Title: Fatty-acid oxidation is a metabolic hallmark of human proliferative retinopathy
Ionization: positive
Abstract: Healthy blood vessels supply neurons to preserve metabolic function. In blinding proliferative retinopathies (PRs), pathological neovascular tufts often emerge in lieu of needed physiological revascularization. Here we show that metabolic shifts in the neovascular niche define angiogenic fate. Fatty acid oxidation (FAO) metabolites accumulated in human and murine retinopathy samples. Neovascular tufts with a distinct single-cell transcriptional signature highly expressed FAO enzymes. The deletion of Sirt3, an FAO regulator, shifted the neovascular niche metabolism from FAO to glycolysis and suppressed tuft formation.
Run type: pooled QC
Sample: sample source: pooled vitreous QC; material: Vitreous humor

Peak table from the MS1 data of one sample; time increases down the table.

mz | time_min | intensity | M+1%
328.915 | 8.91 | 1.5e5 | -
289.927 | 8.91 | 9.6e4 | -
138.055 | 8.92 | 1.1e6 | -
98.512 | 8.92 | 3.7e5 | -
122.547 | 8.94 | 4.4e5 | -
229.129 | 8.95 | 1.1e5 | -
176.011 | 8.96 | 4.0e5 | -
160.037 | 8.96 | 3.2e5 | -
141.000 | 8.96 | 8.2e5 | -
118.065 | 8.97 | 6.8e5 | -
100.112 | 8.97 | 1.4e5 | -
244.014 | 8.97 | 9.6e4 | -
248.149 | 8.98 | 7.2e5 | 10
123.092 | 8.99 | 6.6e5 | -
353.219 | 8.99 | 2.7e5 | 24
224.011 | 8.99 | 1.4e5 | -
200.068 | 9.00 | 4.8e5 | -
103.039 | 9.00 | 1.3e5 | -
162.347 | 9.01 | 5.0e5 | -
161.879 | 9.01 | 2.8e5 | -
81.521 | 9.01 | 1.8e5 | -
161.877 | 9.01 | 1.6e5 | -
184.094 | 9.02 | 1.1e6 | 7
125.021 | 9.02 | 1.8e5 | -
143.082 | 9.02 | 1.6e5 | -
173.081 | 9.02 | 1.0e5 | -
142.959 | 9.03 | 1.1e5 | -
162.057 | 9.03 | 2.3e5 | -
163.118 | 9.04 | 3.5e5 | -
298.877 | 9.04 | 1.4e5 | -
176.128 | 9.04 | 1.2e5 | -
188.128 | 9.05 | 3.9e5 | 16
279.191 | 9.05 | 2.1e5 | -
301.173 | 9.05 | 2.0e5 | -
162.121 | 9.05 | 1.5e5 | -
162.169 | 9.05 | 1.1e5 | -
214.084 | 9.05 | 1.0e5 | -
143.997 | 9.06 | 9.6e5 | -
162.116 | 9.06 | 8.4e5 | -
273.121 | 9.06 | 1.4e5 | -
